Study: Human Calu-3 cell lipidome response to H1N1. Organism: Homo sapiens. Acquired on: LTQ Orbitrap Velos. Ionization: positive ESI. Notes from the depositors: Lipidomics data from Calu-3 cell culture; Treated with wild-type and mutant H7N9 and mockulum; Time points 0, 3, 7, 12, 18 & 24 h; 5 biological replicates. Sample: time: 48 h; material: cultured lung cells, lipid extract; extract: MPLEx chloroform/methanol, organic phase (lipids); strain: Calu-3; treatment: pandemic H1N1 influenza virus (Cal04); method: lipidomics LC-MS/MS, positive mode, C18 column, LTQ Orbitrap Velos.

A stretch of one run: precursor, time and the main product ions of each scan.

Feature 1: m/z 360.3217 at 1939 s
360.3219/100.0 | 122.0947/42.6 | 105.0684/17.9 | 320.8498/12.1 | 330.8450/3.1 | 269.9619/2.6 | 119.0840/2.4 | 271.9600/1.6 | 319.8537/1.2

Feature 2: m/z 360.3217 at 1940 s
121.9840/100.0 | 105.0918/38.1 | 342.2533/25.7 | 343.1797/22.4 | 297.0669/5.4 | 316.1017/4.3 | 302.1763/3.6 | 300.1201/3.6 | 318.0755/3.3 | 317.1579/2.9 | 314.1477/2.3 | 319.0982/2.1

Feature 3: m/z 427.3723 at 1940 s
111.0424/100.0 | 101.0583/64.1 | 129.0528/39.5 | 427.3723/7.1 | 385.2851/6.2 | 329.2376/5.9 | 147.0625/5.0 | 123.1157/4.1 | 318.8537/3.3 | 105.0323/3.2 | 198.8230/2.4 | 160.8957/2.3 | 214.2717/2.3 | 152.1081/2.3 | 409.3110/2.2 | 181.8063/2.1 | 150.0038/2.1

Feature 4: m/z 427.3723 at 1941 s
269.1675/100.0 | 287.1909/26.4 | 129.0150/15.4 | 409.2316/6.0 | 111.0322/5.3 | 410.3014/4.6 | 367.2281/3.5 | 141.1493/2.3

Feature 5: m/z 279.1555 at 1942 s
149.0212/100.0 | 261.2167/20.5 | 95.0841/16.3 | 179.0330/12.5 | 243.2043/9.3 | 181.0308/9.0 | 135.1150/8.4 | 261.2553/7.9

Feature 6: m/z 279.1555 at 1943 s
204.9485/100.0 | 261.1443/43.8 | 148.9102/19.9 | 166.9287/13.4 | 219.0846/5.1 | 163.0992/4.5 | 262.1235/4.3 | 203.1968/3.9 | 251.2481/3.7 | 235.2759/3.6 | 125.1127/2.9 | 176.9693/2.8 | 237.1353/2.8 | 181.0733/2.7 | 165.0738/2.6 | 243.9336/2.3 | 223.2061/2.3 | 237.9872/2.1

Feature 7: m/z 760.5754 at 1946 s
183.9479/100.0 | 743.5514/98.6 | 617.3901/28.9 | 742.6194/17.3 | 575.6481/12.4 | 504.9862/10.3 | 606.5464/7.0 | 704.4333/6.9 | 281.1948/5.8 | 547.4260/3.8 | 283.0936/3.7 | 282.0131/3.6 | 675.3334/3.4 | 705.6643/3.1 | 343.1005/2.6 | 662.4622/2.6 | 700.1381/2.5 | 184.8948/2.5

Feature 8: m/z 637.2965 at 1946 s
581.2347/100.0 | 525.1724/41.2 | 393.0811/16.2 | 637.2961/13.8 | 337.0190/7.5 | 469.1118/4.9

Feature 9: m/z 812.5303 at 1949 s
207.9199/100.0 | 725.5009/94.9 | 605.6851/80.5 | 627.6397/63.7 | 714.7426/52.0 | 727.0520/18.0 | 454.2978/11.8 | 753.6615/9.1 | 794.7738/7.9 | 774.7570/5.8 | 546.4857/5.4 | 724.7982/4.4 | 645.6548/4.2 | 749.6638/4.2 | 782.3785/4.1 | 727.8705/3.7 | 594.3108/3.6 | 528.3727/3.6

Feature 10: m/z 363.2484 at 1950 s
247.0072/100.0 | 345.3443/25.4 | 148.9636/17.9 | 265.2454/11.1 | 321.1950/5.5 | 303.0617/4.2 | 195.1349/3.8 | 305.0875/3.5 | 327.2314/2.7 | 331.1046/2.5 | 317.2852/2.5 | 319.1972/2.3

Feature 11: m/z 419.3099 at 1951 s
275.0865/100.0 | 293.2011/43.7 | 127.0445/36.8 | 401.2331/30.3 | 402.1868/17.5 | 149.0503/10.4 | 85.1043/7.2 | 265.2001/6.7 | 274.1526/6.1 | 360.1647/5.2 | 359.0207/3.1 | 325.3022/3.0 | 363.3603/3.0 | 382.6956/2.9 | 333.9989/2.7 | 392.1101/2.3 | 313.0930/2.2 | 410.8460/2.2

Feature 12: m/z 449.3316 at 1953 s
431.3788/100.0 | 393.1135/32.9 | 432.2803/29.5 | 389.0589/23.4 | 405.0220/21.9 | 391.1983/12.7 | 440.8147/11.9 | 403.3670/11.1 | 337.1081/8.7 | 343.2913/8.7 | 433.2984/8.6 | 242.9221/8.4 | 367.1379/8.1 | 275.1420/7.0 | 406.1302/6.7 | 263.1537/6.0 | 361.2188/5.8 | 375.9258/5.3

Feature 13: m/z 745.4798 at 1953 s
184.0706/100.0 | 219.1711/51.1 | 193.0983/35.1 | 117.0683/25.3 | 185.0742/6.4 | 745.4797/5.1 | 163.1094/5.0 | 105.0325/3.1 | 115.0527/3.1 | 91.0532/2.9 | 167.0827/2.3

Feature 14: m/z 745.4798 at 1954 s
219.0776/100.0 | 728.5039/34.1 | 672.2992/14.6 | 727.6512/8.5 | 183.9979/5.6 | 203.0492/4.9 | 560.2876/3.1 | 503.3294/2.7 | 616.3854/2.4 | 689.3776/2.4 | 623.3525/2.4

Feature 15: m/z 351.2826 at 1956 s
333.2776/100.0 | 291.1826/21.4 | 315.1704/18.7 | 323.3220/18.4 | 292.1621/16.1 | 334.2527/15.6 | 319.1582/14.8 | 277.2000/13.9 | 137.1123/9.7 | 151.0925/8.8 | 305.2561/7.9 | 307.1449/7.3 | 123.1590/6.4 | 253.1635/4.8 | 255.2462/4.4 | 249.0635/4.1 | 101.1374/4.0 | 226.0799/3.9

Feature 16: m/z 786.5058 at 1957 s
184.0794/100.0 | 730.5703/32.5 | 608.7788/11.7 | 700.5632/10.4 | 688.6545/9.2 | 728.1483/8.1 | 731.4348/7.9 | 716.5581/7.5 | 701.6896/7.5 | 533.5776/6.6 | 727.3854/6.5 | 708.6490/6.4 | 530.0153/5.5 | 769.1555/5.5 | 749.3228/5.0 | 645.8408/4.9 | 269.0897/4.7 | 699.5098/4.2

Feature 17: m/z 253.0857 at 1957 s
108.9251/100.0 | 116.9665/69.9 | 168.9817/59.9 | 229.9204/58.4 | 195.0334/31.0 | 132.9611/20.5 | 239.9159/18.2 | 109.1000/16.8 | 95.0845/16.1 | 150.9536/15.7 | 138.9907/9.2 | 123.1145/8.8 | 140.9887/7.8 | 193.0005/7.7 | 126.9351/6.7 | 211.9105/6.1 | 197.1306/5.8 | 120.9800/5.6

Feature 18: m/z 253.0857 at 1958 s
194.9825/100.0 | 235.1113/81.5 | 210.9534/81.3 | 193.0174/48.8 | 207.2220/18.3 | 217.2389/14.7 | 139.1013/7.3 | 168.9401/4.8 | 177.0539/4.7 | 151.1040/4.4 | 123.0511/4.3 | 196.0857/4.1 | 163.1214/3.1 | 197.1505/3.0 | 155.1721/3.0 | 175.0674/2.8 | 153.2028/2.8 | 137.1008/2.7

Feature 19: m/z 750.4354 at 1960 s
750.4354/100.0 | 314.1068/20.9 | 532.2701/19.8 | 370.1690/8.6 | 219.1712/6.6 | 184.0707/4.9 | 152.0046/3.7 | 241.1529/1.8 | 185.0909/1.6 | 588.3330/1.5 | 185.0746/0.8

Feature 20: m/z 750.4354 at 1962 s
532.2412/100.0 | 314.0323/39.2 | 370.0933/16.5 | 588.3251/12.0 | 533.2899/11.4 | 315.1025/2.8 | 732.5006/2.5 | 184.0125/2.4 | 185.0771/2.1

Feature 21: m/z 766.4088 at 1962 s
766.4084/100.0 | 184.0704/59.4 | 133.0843/11.5 | 668.4642/11.2 | 146.9786/7.3 | 707.4850/7.2 | 750.4226/6.3 | 291.2284/5.5 | 347.4201/3.7 | 247.2035/3.6 | 427.4830/3.4 | 518.9420/2.9 | 136.8325/2.9 | 549.8537/2.8 | 177.1095/2.7 | 547.1719/2.6 | 471.3150/2.5 | 208.1438/2.4

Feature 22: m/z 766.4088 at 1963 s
749.5691/100.0 | 707.4534/73.1 | 548.2611/42.1 | 748.4996/39.6 | 668.4792/28.6 | 705.3348/18.5 | 708.5929/17.7 | 625.4854/13.1 | 681.0201/11.5 | 646.6310/10.6 | 703.3241/10.2 | 722.4689/9.9 | 581.5428/9.4 | 656.1958/9.2 | 704.2802/9.1 | 706.3317/7.8 | 636.7908/7.7 | 183.9816/7.2

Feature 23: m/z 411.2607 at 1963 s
231.0746/100.0 | 355.1981/67.0 | 175.0128/51.6 | 411.2610/12.2 | 217.0148/8.6 | 125.1308/6.7 | 327.0731/6.6 | 369.1195/5.7 | 299.1367/2.9 | 287.1366/2.5

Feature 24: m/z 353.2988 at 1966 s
353.2997/100.0 | 109.0998/8.7 | 95.0843/6.9 | 123.1152/6.6 | 330.9145/4.7 | 97.0999/3.3 | 137.1305/3.1 | 116.9670/2.7 | 149.1299/2.6 | 331.9109/2.4 | 111.1152/2.3 | 151.1454/2.2 | 121.0989/2.0 | 135.1151/2.0 | 205.1914/1.7 | 229.9207/1.6 | 335.2919/1.6 | 163.1457/1.6

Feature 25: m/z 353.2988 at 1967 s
335.2614/100.0 | 317.3716/47.9 | 336.2735/39.2 | 293.2243/28.2 | 295.2881/16.3 | 303.2160/15.0 | 164.8591/14.5 | 155.9950/13.1 | 111.0577/11.7 | 137.1371/10.8 | 193.2343/10.3 | 279.2109/9.5 | 191.1081/8.0 | 197.1887/7.9 | 342.2803/6.1 | 321.3561/5.7 | 307.1769/5.5 | 95.1130/5.0

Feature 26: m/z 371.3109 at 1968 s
259.1541/100.0 | 355.0793/32.6 | 241.1401/30.1 | 147.0052/23.3 | 328.9796/22.4 | 129.0002/19.0 | 353.1847/16.8 | 354.2514/6.9 | 195.1015/6.4 | 311.0574/4.1 | 111.1088/3.6 | 268.3303/3.0

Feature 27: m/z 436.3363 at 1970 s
98.9829/100.0 | 436.3426/42.1 | 149.0208/19.9 | 210.9471/12.6 | 212.9431/8.6 | 184.0704/4.7 | 413.2549/4.5 | 327.6940/3.6 | 358.9635/3.6 | 399.8977/2.9 | 99.0952/2.8

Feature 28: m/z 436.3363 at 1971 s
391.3320/100.0 | 323.0223/31.4 | 324.8960/28.9 | 323.9409/20.6 | 418.1938/14.8 | 419.3496/11.0 | 326.0488/6.0 | 211.0170/4.4 | 409.3264/4.2 | 322.0444/4.1 | 213.0878/4.0 | 149.1489/3.6 | 420.1473/3.3 | 428.4032/3.1 | 320.9338/2.8 | 297.1305/2.8 | 379.1154/2.5 | 393.2948/2.5

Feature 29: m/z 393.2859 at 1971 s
149.0213/100.0 | 150.0246/83.1 | 151.0258/34.5 | 393.2856/12.4 | 168.0343/9.0 | 337.0196/8.0 | 167.0319/6.0 | 319.8108/2.9 | 178.1676/2.7 | 254.8301/2.6 | 119.0607/2.5 | 211.7866/2.4 | 140.1785/2.4

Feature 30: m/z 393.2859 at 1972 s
281.1068/100.0 | 280.1502/59.6 | 148.9732/53.8 | 149.9744/50.0 | 151.0078/32.7 | 113.0809/24.3 | 114.0802/19.2 | 263.1385/16.4 | 375.2769/13.9 | 279.1262/13.1 | 262.1817/12.3 | 167.0055/11.3 | 261.2899/10.7 | 168.0484/10.3 | 169.0573/5.0 | 357.2973/2.5 | 376.2461/2.3
